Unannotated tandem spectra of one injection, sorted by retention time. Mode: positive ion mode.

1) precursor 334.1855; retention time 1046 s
Intermediate (8-33%): [306.0286 / 299.2236 / 274.3090 / 215.1524 / 204.0527 / 203.2112 / 171.1551 / 169.1427 / 167.2180 / 165.0606 / 157.1932 / 149.0280 / 123.1264 / 115.0911 / 113.0744 / 111.1299 / 109.0870 / 101.1392 / 99.0351 / 97.0694]
Dominant (above 33% of base peak): [317.1964 / 316.1246]

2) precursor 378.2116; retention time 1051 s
Intermediate (8-33%): [343.2748 / 322.3447 / 320.2395 / 318.1396 / 314.9366 / 289.2203 / 248.2590 / 195.1201 / 155.1727 / 142.1626 / 141.0765 / 139.0909 / 137.1048 / 123.1646 / 113.1277 / 111.1398 / 101.1396 / 99.1143]
Dominant (above 33% of base peak): [361.2270 / 360.3680 / 157.0258 / 97.1146]

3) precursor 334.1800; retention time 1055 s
Intermediate (8-33%): [297.7976 / 282.9310 / 250.8536 / 240.1915 / 231.1227 / 218.1548 / 205.9252 / 174.9113 / 112.1341 / 93.8825 / 91.0229]
Dominant (above 33% of base peak): [316.1888 / 215.1262 / 169.0855 / 157.0862 / 131.0695 / 115.0754 / 113.0593 / 109.0643 / 101.0594 / 99.0436 / 97.0644]

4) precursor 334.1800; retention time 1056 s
Intermediate (8-33%): [299.2419 / 298.1428 / 274.1379 / 271.2355 / 215.0196 / 204.2002 / 187.1706 / 171.1415 / 168.9720 / 167.1684 / 157.1721 / 149.1605 / 141.1416 / 123.1297 / 113.1291 / 111.1197 / 109.1302 / 101.1402 / 99.1175 / 97.0450]
Dominant (above 33% of base peak): [317.2445 / 316.2606]

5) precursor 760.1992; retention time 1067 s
Minor (below 8%): [415.0357 / 371.1005 / 297.0817 / 266.9987 / 221.0838 / 185.0761 / 149.0444]
Intermediate (8-33%): [429.0886 / 359.0279 / 341.0168 / 285.0092 / 225.0430 / 184.0732]
Dominant (above 33% of base peak): [355.0694 / 299.0612 / 281.0505 / 223.0633]

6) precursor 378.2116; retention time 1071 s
Minor (below 8%): [333.2769 / 317.2967]
Intermediate (8-33%): [359.2551 / 343.0930 / 342.1250 / 332.2339 / 319.2108 / 318.0481 / 315.3112 / 289.3266 / 248.1703 / 231.1705 / 195.1977 / 171.0638 / 157.1873 / 113.1224 / 111.1432 / 109.1286 / 101.1249]
Dominant (above 33% of base peak): [361.1923 / 360.2940 / 99.0712]

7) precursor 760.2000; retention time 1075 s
Minor (below 8%): [415.0367 / 297.0818 / 266.9983 / 225.0427 / 149.0446]
Intermediate (8-33%): [429.0876 / 371.1008 / 359.0277 / 341.0173 / 299.0612 / 285.0092 / 281.0504 / 184.0731]
Dominant (above 33% of base peak): [355.0694 / 223.0633]

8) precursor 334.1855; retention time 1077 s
Minor (below 8%): [292.2540 / 247.2261 / 204.1490 / 167.1628]
Intermediate (8-33%): [306.1853 / 299.2442 / 289.7270 / 171.0984 / 169.1133 / 157.0014 / 155.1065 / 149.0784 / 123.1000 / 115.1009 / 113.0762 / 111.1512 / 109.0810 / 101.1351 / 99.0257]
Dominant (above 33% of base peak): [317.2161 / 316.2344 / 97.0525]

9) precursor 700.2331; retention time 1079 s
Minor (below 8%): [371.1016 / 369.1220 / 359.0276 / 341.0169 / 266.9987 / 225.0428 / 149.0448]
Intermediate (8-33%): [299.0613 / 285.0092 / 281.0507 / 223.0633]
Dominant (above 33% of base peak): [355.0696]

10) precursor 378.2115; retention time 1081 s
Intermediate (8-33%): [359.3524 / 343.1846 / 336.3663 / 333.6988 / 320.2353 / 318.2823 / 301.2294 / 248.0915 / 231.1801 / 191.2105 / 155.1693 / 141.0579 / 123.1522 / 111.0482 / 109.1164 / 101.0219 / 85.0659]
Dominant (above 33% of base peak): [361.2993 / 360.2426 / 157.0901 / 113.0653 / 99.0335]

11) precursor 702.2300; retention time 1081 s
Minor (below 8%): [568.1249 / 232.0233 / 154.9240 / 125.9322]
Intermediate (8-33%): [441.9778 / 359.0367 / 301.0587 / 300.0616 / 299.0610 / 287.0065 / 283.0471 / 282.0527 / 281.0508 / 266.9983 / 225.0455 / 223.0634 / 149.0453 / 133.0852]
Dominant (above 33% of base peak): [357.0670 / 356.0698 / 355.0695 / 285.0098]

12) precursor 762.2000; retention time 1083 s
Minor (below 8%): [361.0258 / 359.0287 / 287.0072]
Intermediate (8-33%): [431.0866 / 430.0899 / 429.0876 / 373.0997 / 371.1000 / 301.0582 / 300.0625 / 299.0608 / 297.0814 / 285.0092 / 283.0482 / 282.0512 / 281.0504 / 225.0583 / 224.0634]
Dominant (above 33% of base peak): [357.0674 / 356.0701 / 355.0693 / 223.0633]

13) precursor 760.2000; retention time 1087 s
Minor (below 8%): [359.0281 / 341.0177 / 297.0819 / 266.9988 / 225.0425 / 184.0733]
Intermediate (8-33%): [429.0881 / 371.1009 / 299.0614 / 285.0091 / 281.0507]
Dominant (above 33% of base peak): [355.0696 / 223.0634]

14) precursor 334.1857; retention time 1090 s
Intermediate (8-33%): [299.2278 / 274.2238 / 215.2510 / 204.1826 / 171.1895 / 169.0507 / 167.0802 / 165.1325 / 157.1186 / 155.1562 / 149.0436 / 141.1244 / 124.9763 / 115.1512 / 113.0749 / 111.1125 / 109.1244 / 99.1157 / 97.1309]
Dominant (above 33% of base peak): [317.1510 / 316.1910 / 101.0923]

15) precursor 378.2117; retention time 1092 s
Intermediate (8-33%): [359.3858 / 342.2165 / 336.2249 / 318.2618 / 315.2112 / 290.3586 / 231.1325 / 195.2375 / 151.1557 / 142.1135 / 141.1766 / 113.1019 / 101.1345]
Dominant (above 33% of base peak): [361.2127 / 360.3691 / 343.2463 / 248.1797 / 157.1167 / 123.0647 / 115.0689 / 99.0639 / 97.1325]

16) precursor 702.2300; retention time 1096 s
Minor (below 8%): [373.0991 / 360.0306 / 342.0162 / 297.0814 / 286.0117]
Intermediate (8-33%): [431.0856 / 361.0266 / 359.0283 / 343.0156 / 341.0167 / 301.0586 / 299.0606 / 287.0060 / 285.0096 / 283.0471 / 282.0516 / 281.0512 / 225.0593 / 223.0633]
Dominant (above 33% of base peak): [357.0675 / 356.0707 / 355.0696]

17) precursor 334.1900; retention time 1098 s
Intermediate (8-33%): [316.1971 / 275.3409 / 197.1484 / 157.0849 / 137.0962 / 127.0751 / 123.0800 / 109.0641 / 94.9527]
Dominant (above 33% of base peak): [215.1282 / 169.0860 / 131.0700 / 115.0751 / 113.0596 / 101.0595 / 99.0437 / 97.0644]

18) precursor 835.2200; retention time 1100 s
Intermediate (8-33%): [818.6414 / 816.7692 / 799.7455 / 798.8401 / 790.6377 / 789.5432 / 777.3016 / 775.5087 / 711.4013 / 705.5657 / 661.4481 / 647.4976 / 635.4097 / 591.4288 / 529.4249 / 475.4152 / 435.3209 / 356.1393 / 355.1626]
Dominant (above 33% of base peak): [817.6965 / 728.1068 / 712.3245]

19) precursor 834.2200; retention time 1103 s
Intermediate (8-33%): [814.8876 / 799.5946 / 775.6951 / 774.6761 / 773.7171 / 771.4806 / 759.6776 / 749.2372 / 704.5021 / 703.5162 / 689.6486 / 686.5092 / 646.4944 / 644.5910 / 357.2121 / 356.2606]
Dominant (above 33% of base peak): [817.7529 / 816.8141 / 815.9667 / 727.1480 / 711.3322 / 355.1604]

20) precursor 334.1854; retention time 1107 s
Minor (below 8%): [137.1411 / 95.0824]
Intermediate (8-33%): [299.1150 / 298.1746 / 288.3079 / 274.1832 / 215.0514 / 171.1096 / 169.1641 / 167.1016 / 157.1972 / 155.0495 / 149.1373 / 131.0978 / 123.0550 / 115.1067 / 111.0218 / 101.0311 / 99.0382 / 97.1125]
Dominant (above 33% of base peak): [317.1721 / 316.1917]

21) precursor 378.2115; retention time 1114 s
Intermediate (8-33%): [359.3965 / 343.2839 / 342.1997 / 327.0764 / 320.1961 / 318.1866 / 317.1790 / 311.1520 / 290.3059 / 248.2456 / 155.1309 / 123.1419 / 115.1407 / 113.0072 / 111.1143 / 109.1185 / 83.0693]
Dominant (above 33% of base peak): [361.2363 / 360.2854 / 157.1685 / 99.0866 / 97.0880]

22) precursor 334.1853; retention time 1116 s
Minor (below 8%): [271.2233 / 257.1936 / 205.0569]
Intermediate (8-33%): [315.3617 / 306.2262 / 299.1699 / 290.1310 / 288.2572 / 274.2288 / 215.2558 / 187.2365 / 171.1148 / 169.1840 / 157.1790 / 155.1310 / 149.1770 / 123.1505 / 113.1374 / 109.1281 / 99.1194]
Dominant (above 33% of base peak): [317.1548 / 316.2697]

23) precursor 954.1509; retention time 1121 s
Minor (below 8%): [937.9763 / 923.3008 / 909.6478 / 895.7589 / 894.6804 / 893.6179 / 848.1791 / 823.7611 / 743.2149 / 683.1472 / 609.2434]
Intermediate (8-33%): [937.1065 / 936.1254 / 921.1801 / 849.1299 / 847.0652 / 817.2458]
Dominant (above 33% of base peak): [919.1346 / 905.1063 / 831.1949]

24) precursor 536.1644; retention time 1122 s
Minor (below 8%): [503.1074 / 355.0694 / 297.0821 / 239.0947 / 225.0427]
Intermediate (8-33%): [359.0279 / 344.9760 / 341.0175 / 326.9653 / 223.0633 / 221.0842 / 167.0552 / 147.0655]
Dominant (above 33% of base peak): [415.0361 / 299.0613 / 281.0506 / 149.0447]

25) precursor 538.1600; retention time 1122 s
Intermediate (8-33%): [416.0361 / 415.0355 / 361.0255 / 346.9735 / 345.9762 / 344.9760 / 343.0153 / 328.9628 / 223.0658 / 221.0842 / 167.0552 / 151.0415 / 150.0433 / 147.0656]
Dominant (above 33% of base peak): [417.0342 / 301.0584 / 300.0617 / 299.0612 / 283.0478 / 282.0510 / 281.0507 / 149.0447]

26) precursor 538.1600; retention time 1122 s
Minor (below 8%): [521.7776 / 519.5945 / 301.0750 / 299.0418 / 282.0947]
Intermediate (8-33%): [520.3881 / 504.4004 / 283.0859 / 281.0963]
Dominant (above 33% of base peak): [521.1768 / 505.1530]

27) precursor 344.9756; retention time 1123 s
Minor (below 8%): [329.8735 / 324.3694 / 317.1815 / 309.2688 / 292.2865 / 287.2453 / 286.2178 / 281.2513 / 269.2182 / 245.0142 / 231.2011 / 211.2332 / 187.2326 / 183.8867 / 181.0540]
Intermediate (8-33%): [328.2511 / 301.2427 / 285.2878 / 255.2387 / 189.2137 / 123.0767]
Dominant (above 33% of base peak): [327.1669]

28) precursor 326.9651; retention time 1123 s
Minor (below 8%): [311.9405 / 98.9838]
Dominant (above 33% of base peak): [326.9651]

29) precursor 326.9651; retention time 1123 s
Intermediate (8-33%): [299.3006 / 291.2480 / 281.3191 / 268.2682 / 266.3096 / 239.1908 / 223.2235 / 221.1922 / 197.1496 / 195.2115 / 183.1993 / 181.1356 / 177.1996 / 175.0208 / 164.0776 / 136.9775 / 123.1296]
Dominant (above 33% of base peak): [309.2539 / 308.3017 / 267.2999 / 251.0524 / 133.1036]

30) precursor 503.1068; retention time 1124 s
Minor (below 8%): [399.0054]
Intermediate (8-33%): [359.0279 / 341.0175 / 326.9653 / 239.0946 / 221.0842 / 167.0552 / 147.0655]
Dominant (above 33% of base peak): [415.0360 / 344.9760 / 299.0613 / 281.0506 / 149.0447]

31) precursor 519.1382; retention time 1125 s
Minor (below 8%): [483.2749 / 355.0706 / 290.9387 / 274.2336 / 248.9786 / 239.0948 / 225.0432 / 160.0753 / 142.9391 / 133.8440]
Intermediate (8-33%): [415.0360 / 359.0285 / 341.0172 / 326.9669 / 223.0636 / 221.0839 / 167.0554 / 147.0655]
Dominant (above 33% of base peak): [344.9765 / 299.0611 / 281.0505 / 149.0447]

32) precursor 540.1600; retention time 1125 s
Intermediate (8-33%): [418.0349 / 417.0347 / 363.0232 / 361.0264 / 348.9703 / 346.9731 / 300.0617 / 299.0606 / 282.0508 / 281.0506 / 223.0795 / 167.0553 / 150.0432]
Dominant (above 33% of base peak): [419.0320 / 303.0558 / 302.0589 / 301.0583 / 285.0452 / 284.0486 / 283.0478 / 151.0413 / 149.0447]

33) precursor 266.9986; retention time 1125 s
Minor (below 8%): [239.2699 / 230.2726 / 205.2320 / 167.2033 / 165.2146 / 163.1629 / 155.0704 / 153.1446 / 151.1515]
Intermediate (8-33%): [248.1493 / 231.2094 / 225.1532 / 221.1534 / 211.2268 / 207.1783 / 203.2123 / 179.1025 / 123.0528 / 109.1409]
Dominant (above 33% of base peak): [249.1501 / 209.0508 / 169.1502]

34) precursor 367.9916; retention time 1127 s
Intermediate (8-33%): [351.3141 / 331.3685 / 324.2792 / 323.3228 / 309.2971 / 305.2281 / 295.1691 / 280.2177 / 279.2163 / 266.2126 / 254.3221 / 253.2514 / 251.1914 / 238.2906 / 237.1506 / 235.1400 / 179.1740 / 149.1073 / 123.1172]
Dominant (above 33% of base peak): [350.4020 / 349.3075 / 308.3176]

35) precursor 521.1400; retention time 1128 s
Minor (below 8%): [502.4690 / 417.0716 / 300.0504]
Intermediate (8-33%): [504.4409 / 503.3561 / 301.0576 / 298.9240 / 282.9895 / 281.9899 / 281.0144]
Dominant (above 33% of base peak): [505.1509]

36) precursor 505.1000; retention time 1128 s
Intermediate (8-33%): [416.0356 / 361.0258 / 359.0283 / 346.9734 / 345.9759 / 344.9754 / 343.0156 / 328.9632 / 300.0618 / 282.0508 / 223.0810 / 221.0843 / 167.0552 / 151.0415 / 150.0436 / 147.0655]
Dominant (above 33% of base peak): [417.0342 / 301.0583 / 299.0615 / 283.0478 / 281.0509 / 149.0448]

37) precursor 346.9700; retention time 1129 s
Minor (below 8%): [304.0437 / 303.2438 / 289.1814 / 259.1708 / 212.0633 / 199.0348]
Intermediate (8-33%): [330.2973 / 312.3580 / 311.1526 / 301.2504 / 296.3577 / 287.1906 / 270.1969 / 263.2744 / 251.2465 / 247.1188 / 219.2245 / 217.2338 / 203.1949 / 177.1613 / 123.0667]
Dominant (above 33% of base peak): [329.4055]

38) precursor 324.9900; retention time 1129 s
Minor (below 8%): [309.9605 / 237.1098 / 209.0779 / 123.0415]
Dominant (above 33% of base peak): [324.9862]

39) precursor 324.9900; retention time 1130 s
Minor (below 8%): [293.3346 / 283.3053 / 264.3277 / 261.2345 / 251.2183 / 221.1729 / 209.0351 / 207.2068 / 195.1471 / 193.2013 / 179.1864 / 165.1429 / 121.1120]
Intermediate (8-33%): [306.2555 / 289.2106 / 279.2553 / 267.2477 / 265.2431 / 237.1588 / 225.2015 / 123.1554]
Dominant (above 33% of base peak): [307.2208]

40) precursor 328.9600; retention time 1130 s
Minor (below 8%): [326.9584 / 313.9411 / 312.9420 / 268.7318 / 268.2630 / 218.7751 / 189.1035 / 171.0367 / 169.0159 / 132.0201 / 120.9312 / 98.9836]
Dominant (above 33% of base peak): [328.9625]

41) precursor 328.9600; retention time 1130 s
Intermediate (8-33%): [312.2836 / 310.1296 / 298.9305 / 287.3222 / 285.2462 / 283.0273 / 271.0433 / 269.1303 / 255.2539 / 225.9108 / 223.1596 / 217.1167 / 197.2375 / 185.2395 / 183.1177 / 181.1529 / 175.0798 / 111.1185]
Dominant (above 33% of base peak): [311.2563 / 268.3013 / 253.0308 / 251.0215]

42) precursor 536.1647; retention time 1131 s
Minor (below 8%): [503.1075 / 355.0692 / 239.0945 / 225.0426]
Intermediate (8-33%): [359.0278 / 344.9758 / 341.0174 / 326.9648 / 223.0632 / 221.0840 / 167.0551 / 147.0654]
Dominant (above 33% of base peak): [415.0358 / 299.0611 / 281.0505 / 149.0447]

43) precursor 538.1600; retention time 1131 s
Minor (below 8%): [345.9754 / 150.0433]
Intermediate (8-33%): [416.0363 / 415.0355 / 361.0250 / 346.9729 / 344.9753 / 343.0148 / 328.9620 / 223.0654 / 221.0835 / 167.0548 / 151.0412 / 147.0654]
Dominant (above 33% of base peak): [417.0339 / 301.0582 / 300.0614 / 299.0610 / 283.0476 / 282.0506 / 281.0504 / 149.0446]

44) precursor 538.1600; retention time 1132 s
Minor (below 8%): [520.2615 / 504.3288 / 301.0980 / 299.1357 / 282.0966 / 281.1323]
Intermediate (8-33%): [283.0832]
Dominant (above 33% of base peak): [521.1946 / 505.1834]

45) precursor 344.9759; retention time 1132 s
Minor (below 8%): [203.0533 / 161.1832]
Intermediate (8-33%): [319.3056 / 299.1745 / 298.2528 / 288.2465 / 285.1089 / 284.1942 / 283.3345 / 255.2829 / 253.2417 / 245.2149 / 220.9799 / 214.1949 / 197.0744 / 195.1494 / 181.0525 / 155.1187 / 123.1669]
Dominant (above 33% of base peak): [327.1723 / 303.1327 / 213.1998]

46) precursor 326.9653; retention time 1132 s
Minor (below 8%): [311.9398 / 98.9837]
Dominant (above 33% of base peak): [326.9647]

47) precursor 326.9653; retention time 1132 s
Minor (below 8%): [121.1041]
Intermediate (8-33%): [308.2873 / 291.2360 / 283.2236 / 281.2804 / 265.1923 / 253.1953 / 239.2002 / 237.1990 / 221.1507 / 210.9924 / 197.2516 / 195.0952 / 185.1006 / 177.1716 / 175.0021 / 133.0577 / 127.0894 / 123.0613]
Dominant (above 33% of base peak): [309.2722 / 267.2108 / 250.9737]

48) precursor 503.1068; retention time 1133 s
Minor (below 8%): [399.0056]
Intermediate (8-33%): [359.0282 / 341.0177 / 326.9652 / 239.0945 / 221.0841 / 167.0552 / 147.0655]
Dominant (above 33% of base peak): [415.0362 / 344.9759 / 299.0612 / 281.0507 / 149.0447]

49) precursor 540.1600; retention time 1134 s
Intermediate (8-33%): [418.0339 / 417.0348 / 361.0246 / 348.9711 / 347.9761 / 346.9723 / 343.0160 / 300.0626 / 299.0612 / 282.0511 / 281.0518 / 225.0597 / 150.0436]
Dominant (above 33% of base peak): [419.0329 / 303.0562 / 302.0590 / 301.0587 / 285.0446 / 284.0479 / 283.0479 / 151.0414 / 149.0448]

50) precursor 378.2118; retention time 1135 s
Intermediate (8-33%): [359.3663 / 343.1222 / 334.2177 / 320.2719 / 319.2576 / 318.1623 / 315.1844 / 289.1982 / 195.0209 / 159.1590 / 155.1645 / 141.1284 / 123.1242 / 113.1090 / 111.0942 / 101.1397 / 95.1312]
Dominant (above 33% of base peak): [361.2172 / 360.2822 / 248.1646 / 157.1205 / 97.0846]

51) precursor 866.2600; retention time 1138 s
Minor (below 8%): [848.6485 / 815.7388 / 521.2910 / 504.1464 / 503.2833 / 446.1500 / 373.1623 / 283.1527 / 281.0558]
Intermediate (8-33%): [831.3355 / 578.9125 / 505.2380 / 447.0957 / 445.1967 / 431.1856 / 430.1313 / 429.1739 / 371.1840 / 356.0663]
Dominant (above 33% of base peak): [817.1627 / 357.1949 / 355.0956]

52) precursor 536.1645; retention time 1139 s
Minor (below 8%): [503.1082 / 355.0702 / 239.0947 / 225.0426 / 147.0654]
Intermediate (8-33%): [359.0279 / 344.9759 / 341.0175 / 326.9653 / 223.0632 / 221.0841 / 167.0551]
Dominant (above 33% of base peak): [415.0360 / 299.0613 / 281.0506 / 149.0447]

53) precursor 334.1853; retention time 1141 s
Intermediate (8-33%): [274.1114 / 272.2812 / 271.2720 / 215.1505 / 187.0222 / 171.0833 / 167.1824 / 157.1144 / 155.1800 / 149.1550 / 131.1347 / 123.0482 / 113.0467 / 111.1258 / 109.1199 / 101.0849 / 99.0796 / 97.1321]
Dominant (above 33% of base peak): [317.1729 / 316.1948 / 299.0430 / 169.1583]

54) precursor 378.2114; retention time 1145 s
Intermediate (8-33%): [343.2932 / 342.1013 / 332.2222 / 318.2383 / 301.2223 / 209.1882 / 195.1941 / 177.2145 / 157.1756 / 155.1350 / 141.1537 / 139.1170 / 123.0942 / 113.0458 / 111.1315 / 109.0681 / 97.0597]
Dominant (above 33% of base peak): [361.2970 / 360.3709 / 359.3514 / 248.1201 / 115.0745]

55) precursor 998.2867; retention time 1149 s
Minor (below 8%): [948.0091 / 911.4224 / 742.2323 / 502.5584 / 446.1899 / 445.2484 / 267.0347]
Intermediate (8-33%): [963.0064 / 503.2605 / 430.2779 / 372.1825 / 371.2133 / 356.0540 / 355.0660 / 342.1293 / 341.0345 / 299.1920 / 282.0908 / 281.0870]
Dominant (above 33% of base peak): [964.2408 / 504.0754 / 429.2498]

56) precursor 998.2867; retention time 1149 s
Minor (below 8%): [967.3166 / 898.0853 / 651.1595 / 519.1321 / 428.1027 / 325.0165 / 285.0475 / 267.0789]
Intermediate (8-33%): [980.9294 / 980.1122 / 962.1948 / 725.2542 / 445.1655 / 371.1339 / 359.0941 / 341.0665 / 299.1340 / 281.0863]
Dominant (above 33% of base peak): [963.2502 / 503.2597 / 429.1141 / 355.0769]

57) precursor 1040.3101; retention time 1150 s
Intermediate (8-33%): [937.2443 / 748.7551]
Dominant (above 33% of base peak): [1022.5233 / 1021.7390 / 1004.7025 / 996.5246 / 995.4676 / 989.6498 / 981.2284 / 979.7228 / 970.8709 / 962.5135 / 953.0162 / 951.8516 / 925.2797 / 910.5440 / 905.8032 / 772.6018 / 693.5081 / 573.5878 / 555.6605 / 492.3333]

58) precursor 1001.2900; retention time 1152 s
Minor (below 8%): [729.4871 / 699.5201]
Intermediate (8-33%): [983.8143 / 983.0668 / 900.0450 / 813.7380 / 654.2219 / 506.1774 / 505.2086 / 504.1253 / 503.2062 / 447.3486 / 445.2061 / 432.1383 / 431.1661 / 430.1053 / 429.1680 / 357.2696 / 356.1282 / 355.1967 / 281.0905]
Dominant (above 33% of base peak): [966.1542]

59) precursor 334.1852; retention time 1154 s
Intermediate (8-33%): [306.2803 / 281.1994 / 276.2824 / 274.2930 / 189.2176 / 187.0628 / 167.1641 / 157.0973 / 149.1257 / 141.1038 / 123.1080 / 115.0643 / 113.0521 / 109.1504 / 99.0711]
Dominant (above 33% of base peak): [317.1766 / 299.0967 / 215.1104 / 171.1368 / 169.1612 / 101.0758 / 97.1149]

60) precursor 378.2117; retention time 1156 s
Minor (below 8%): [327.3504 / 220.2204 / 191.1776 / 142.0890 / 95.1230]
Intermediate (8-33%): [359.3809 / 343.2404 / 342.2943 / 318.2014 / 248.1983 / 195.1215 / 159.1143 / 157.0323 / 141.1157 / 123.1233 / 113.0965 / 101.1209 / 99.0755 / 97.0824 / 85.0929]
Dominant (above 33% of base peak): [361.3330 / 360.2969]

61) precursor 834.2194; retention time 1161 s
Minor (below 8%): [415.0381 / 371.0997 / 297.0829 / 266.9979 / 221.0837]
Intermediate (8-33%): [429.0878 / 359.0276 / 341.0173 / 285.0089 / 281.0506 / 225.0426 / 223.0632 / 149.0447]
Dominant (above 33% of base peak): [355.0693 / 299.0612]

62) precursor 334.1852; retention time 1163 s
Minor (below 8%): [123.1092]
Intermediate (8-33%): [306.2142 / 299.2704 / 292.1831 / 274.2098 / 215.1306 / 201.2283 / 171.1199 / 169.1545 / 167.1201 / 157.1637 / 155.1814 / 148.9961 / 139.1383 / 131.0739 / 115.0734 / 113.0544 / 111.1116 / 109.1258 / 99.1158]
Dominant (above 33% of base peak): [317.0821 / 316.1665]

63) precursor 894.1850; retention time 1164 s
Minor (below 8%): [726.0336 / 682.9778 / 605.9707 / 474.9960 / 415.0386 / 359.0260]
Intermediate (8-33%): [608.9866 / 460.9503 / 400.9842 / 344.9741 / 299.0590 / 285.0112 / 281.0518 / 239.0934 / 225.0417 / 221.0843 / 167.0549 / 147.0656]
Dominant (above 33% of base peak): [668.9546 / 594.9378 / 534.9705 / 149.0446]

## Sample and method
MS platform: LTQ Velos ETD
Sample: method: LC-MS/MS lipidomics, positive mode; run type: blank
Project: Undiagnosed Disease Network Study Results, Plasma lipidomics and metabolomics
